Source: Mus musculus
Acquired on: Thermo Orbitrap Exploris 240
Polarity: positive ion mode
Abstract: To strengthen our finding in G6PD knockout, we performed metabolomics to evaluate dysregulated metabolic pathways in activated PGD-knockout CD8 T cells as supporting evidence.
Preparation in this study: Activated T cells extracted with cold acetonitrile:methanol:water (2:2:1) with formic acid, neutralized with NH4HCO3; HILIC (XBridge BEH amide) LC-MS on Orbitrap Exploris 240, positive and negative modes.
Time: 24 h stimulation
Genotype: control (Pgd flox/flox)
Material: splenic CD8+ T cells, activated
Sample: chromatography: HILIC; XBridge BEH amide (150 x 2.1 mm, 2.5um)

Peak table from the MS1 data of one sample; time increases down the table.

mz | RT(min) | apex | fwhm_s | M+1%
338.163 | 14.19 | 4.3e4 | 38 | -
300.184 | 14.19 | 4.2e4 | 22 | -
240.990 | 14.21 | 5.8e4 | 17 | -
157.084 | 14.24 | 4.6e5 | 13 | 5
200.998 | 14.24 | 1.3e5 | 17 | -
304.124 | 14.24 | 9.5e4 | 14 | -
176.961 | 14.24 | 7.0e4 | 19 | -
142.948 | 14.24 | 6.2e4 | 17 | -
198.943 | 14.24 | 4.0e4 | 16 | -
223.045 | 14.27 | 6.2e4 | 19 | -
286.113 | 14.27 | 5.6e4 | 18 | -
993.505 | 14.27 | 5.0e4 | 7 | -
993.304 | 14.27 | 4.3e4 | 7 | -
993.705 | 14.27 | 4.3e4 | 7 | -
184.181 | 14.29 | 1.9e5 | 60 | -
195.118 | 14.29 | 4.5e4 | 5 | -
157.084 | 14.32 | 5.5e5 | 13 | -
163.075 | 14.35 | 7.5e4 | 100 | -
315.152 | 14.41 | 1.2e5 | 10 | -
158.922 | 14.41 | 6.5e4 | 9 | -
177.123 | 14.41 | 3.9e4 | 13 | -
176.875 | 14.45 | 3.4e5 | 8 | -
174.896 | 14.45 | 3.4e5 | 8 | -
375.098 | 14.45 | 3.9e4 | 15 | -
136.940 | 14.48 | 1.2e5 | 6 | -
162.008 | 14.51 | 8.5e4 | 43 | -
134.118 | 14.60 | 2.1e5 | 40 | -
176.892 | 14.60 | 6.0e4 | 41 | -
388.720 | 14.63 | 1.1e5 | 33 | -
252.939 | 14.63 | 4.9e4 | 54 | -
222.029 | 14.68 | 2.0e5 | 36 | -
188.175 | 14.70 | 4.3e4 | 53 | -
191.050 | 14.73 | 7.1e4 | 34 | -
122.096 | 14.75 | 2.2e5 | 51 | -
202.155 | 14.75 | 1.3e5 | 25 | 8
202.078 | 14.77 | 5.9e5 | 18 | -
231.099 | 14.77 | 4.1e4 | 33 | -
390.718 | 14.80 | 4.7e4 | 32 | -
233.072 | 14.80 | 4.4e4 | 15 | -
550.676 | 14.84 | 7.0e4 | 29 | -
233.086 | 14.84 | 4.4e4 | 36 | -
136.943 | 14.86 | 6.3e4 | 25 | -
312.808 | 14.86 | 5.8e4 | 25 | -
310.829 | 14.86 | 5.8e4 | 41 | -
259.985 | 14.86 | 4.6e4 | 28 | -
376.788 | 14.90 | 5.8e5 | 23 | 4
250.808 | 14.90 | 5.2e5 | 30 | -
214.850 | 14.90 | 2.7e5 | 29 | -
638.701 | 14.90 | 2.3e5 | 23 | 8
366.160 | 14.90 | 1.1e5 | 37 | -
372.752 | 14.90 | 7.3e4 | 30 | -
516.698 | 14.90 | 7.3e4 | 26 | -
308.772 | 14.90 | 6.5e4 | 30 | -
348.784 | 14.90 | 5.4e4 | 37 | -
740.655 | 14.90 | 3.8e4 | 21 | -
322.134 | 14.93 | 2.5e5 | 36 | 11
676.657 | 14.93 | 2.3e5 | 22 | 12
416.742 | 14.93 | 1.7e5 | 25 | -
176.870 | 14.93 | 1.6e5 | 11 | -
176.879 | 14.93 | 1.5e5 | 10 | -
252.806 | 14.93 | 1.4e5 | 26 | -
776.613 | 14.93 | 8.8e4 | 22 | 16
374.808 | 14.93 | 6.9e4 | 19 | -
876.569 | 14.93 | 5.7e4 | 22 | -
840.611 | 14.93 | 5.6e4 | 20 | -
614.656 | 14.93 | 5.4e4 | 24 | -
712.633 | 14.93 | 5.0e4 | 24 | -
352.762 | 14.93 | 4.0e4 | 25 | -
276.832 | 14.95 | 6.7e5 | 22 | 2
236.915 | 14.95 | 4.9e5 | 23 | -
476.744 | 14.95 | 4.2e5 | 22 | 5
414.744 | 14.95 | 4.0e5 | 25 | -
576.700 | 14.95 | 2.3e5 | 22 | 8
176.880 | 14.95 | 1.9e5 | 24 | -
274.852 | 14.95 | 1.8e5 | 20 | -
330.819 | 14.95 | 1.7e5 | 19 | -
306.774 | 14.95 | 1.7e5 | 33 | -
514.700 | 14.95 | 1.6e5 | 26 | -
350.764 | 14.95 | 1.1e5 | 25 | -
334.892 | 14.95 | 9.4e4 | 20 | -
838.613 | 14.95 | 8.4e4 | 21 | -
235.920 | 14.95 | 8.3e4 | 20 | 19
138.919 | 14.95 | 7.7e4 | 23 | -
338.832 | 14.95 | 6.5e4 | 22 | -
450.720 | 14.95 | 6.3e4 | 25 | -
474.765 | 14.95 | 5.5e4 | 18 | -
538.744 | 14.95 | 5.3e4 | 20 | -
878.567 | 14.95 | 5.2e4 | 21 | -
612.677 | 14.95 | 5.1e4 | 24 | -
233.085 | 14.95 | 4.7e4 | 19 | -
452.699 | 14.95 | 4.4e4 | 30 | -
277.112 | 14.95 | 4.0e4 | 10 | -
332.894 | 14.97 | 3.6e5 | 20 | -
399.144 | 14.97 | 2.7e5 | 13 | 15
370.754 | 14.97 | 1.9e5 | 30 | -
177.878 | 14.97 | 1.7e5 | 25 | -
192.906 | 14.97 | 9.7e4 | 19 | -
412.764 | 14.97 | 8.7e4 | 22 | -
318.784 | 14.97 | 7.3e4 | 22 | -
738.657 | 14.97 | 6.9e4 | 21 | -
336.053 | 14.97 | 6.0e4 | 12 | -
201.088 | 14.97 | 5.9e4 | 32 | -
367.155 | 14.97 | 5.1e4 | 38 | -
552.674 | 14.97 | 4.0e4 | 29 | -
650.633 | 14.97 | 3.9e4 | 27 | -
167.154 | 14.99 | 3.3e5 | 25 | 9
409.183 | 14.99 | 2.2e5 | 39 | 18
292.882 | 14.99 | 8.4e4 | 20 | -
332.817 | 14.99 | 5.7e4 | 19 | -
223.192 | 14.99 | 3.9e4 | 19 | -
235.077 | 15.02 | 3.5e5 | 35 | -
176.871 | 15.02 | 1.8e5 | 8 | -
453.209 | 15.02 | 8.1e4 | 37 | -
429.240 | 15.02 | 7.1e4 | 38 | 28
181.033 | 15.02 | 5.9e4 | 14 | -
323.129 | 15.03 | 1.4e5 | 34 | -
660.683 | 15.05 | 1.1e5 | 8 | -
460.770 | 15.05 | 1.0e5 | 8 | -
622.727 | 15.05 | 1.0e5 | 8 | -
560.726 | 15.05 | 7.5e4 | 9 | -
662.681 | 15.05 | 5.7e4 | 8 | -
760.639 | 15.05 | 5.2e4 | 7 | -
260.857 | 15.05 | 5.1e4 | 7 | -
624.725 | 15.05 | 4.4e4 | 7 | -
356.778 | 15.05 | 4.1e4 | 9 | -
398.770 | 15.07 | 2.7e5 | 8 | -
137.943 | 15.07 | 1.4e5 | 28 | -
360.814 | 15.07 | 1.2e5 | 8 | -
498.726 | 15.07 | 8.6e4 | 8 | -
400.768 | 15.07 | 8.5e4 | 8 | -
176.882 | 15.07 | 8.4e4 | 13 | -
136.944 | 15.07 | 7.1e4 | 15 | -
644.709 | 15.07 | 6.0e4 | 6 | -
372.746 | 15.07 | 5.0e4 | 8 | -
176.884 | 15.07 | 4.8e4 | 19 | -
444.796 | 15.07 | 4.6e4 | 7 | -
160.907 | 15.07 | 4.2e4 | 7 | -
362.812 | 15.07 | 4.0e4 | 7 | -
218.866 | 15.09 | 2.9e5 | 9 | -
234.834 | 15.09 | 2.4e5 | 9 | -
354.780 | 15.09 | 1.5e5 | 8 | -
314.845 | 15.09 | 1.4e5 | 9 | -
290.800 | 15.09 | 9.4e4 | 8 | -
396.790 | 15.09 | 6.1e4 | 8 | -
606.753 | 15.09 | 5.4e4 | 7 | -
436.725 | 15.09 | 4.1e4 | 9 | -
316.843 | 15.09 | 4.1e4 | 9 | -
236.832 | 15.09 | 4.0e4 | 8 | -
196.878 | 15.11 | 6.7e5 | 9 | -
382.796 | 15.11 | 2.8e5 | 7 | -
420.751 | 15.11 | 1.0e5 | 5 | -
258.878 | 15.11 | 9.2e4 | 9 | -
482.752 | 15.11 | 7.9e4 | 8 | -
276.908 | 15.11 | 7.0e4 | 9 | -
384.794 | 15.11 | 6.8e4 | 7 | -
198.876 | 15.11 | 6.1e4 | 9 | -
356.772 | 15.11 | 5.8e4 | 8 | -
340.804 | 15.11 | 4.5e4 | 8 | -
338.806 | 15.13 | 2.1e5 | 7 | -
158.922 | 15.13 | 1.9e5 | 10 | -
274.826 | 15.13 | 1.2e5 | 7 | -
380.816 | 15.13 | 9.6e4 | 7 | -
318.918 | 15.13 | 8.1e4 | 10 | -
466.778 | 15.13 | 6.8e4 | 7 | -
344.840 | 15.13 | 6.2e4 | 7 | -
136.944 | 15.13 | 5.2e4 | 4 | -
590.779 | 15.13 | 4.3e4 | 7 | -
164.897 | 15.13 | 3.8e4 | 12 | -
322.832 | 15.14 | 4.7e5 | 8 | -
298.871 | 15.14 | 2.6e5 | 8 | -
366.822 | 15.14 | 2.3e5 | 7 | -
202.892 | 15.14 | 2.1e5 | 8 | -
404.777 | 15.14 | 1.7e5 | 7 | -
324.830 | 15.14 | 7.8e4 | 8 | -
340.798 | 15.14 | 7.0e4 | 7 | -
300.869 | 15.14 | 4.6e4 | 8 | -
406.775 | 15.14 | 4.5e4 | 7 | -
368.820 | 15.14 | 4.3e4 | 7 | -
328.866 | 15.14 | 3.9e4 | 10 | -
488.760 | 15.14 | 3.9e4 | 5 | -
450.804 | 15.14 | 3.8e4 | 7 | -
388.804 | 15.16 | 3.5e5 | 6 | -
364.842 | 15.16 | 2.0e5 | 7 | -
258.852 | 15.16 | 1.6e5 | 7 | -
242.904 | 15.16 | 1.3e5 | 10 | -
444.770 | 15.16 | 6.2e4 | 5 | -
390.802 | 15.16 | 6.0e4 | 7 | -
510.742 | 15.16 | 5.6e4 | 6 | -
278.881 | 15.16 | 3.9e4 | 10 | -
350.848 | 15.18 | 2.6e5 | 9 | -
428.796 | 15.18 | 1.2e5 | 6 | -
494.768 | 15.18 | 8.8e4 | 7 | -
470.807 | 15.18 | 6.8e4 | 9 | -
404.835 | 15.18 | 4.8e4 | 6 | -
472.786 | 15.18 | 4.7e4 | 7 | -
282.897 | 15.20 | 6.1e5 | 9 | -
372.830 | 15.20 | 5.4e5 | 7 | -
324.907 | 15.20 | 5.0e5 | 11 | 5
382.949 | 15.20 | 3.4e5 | 12 | 8
202.886 | 15.20 | 3.0e5 | 9 | -
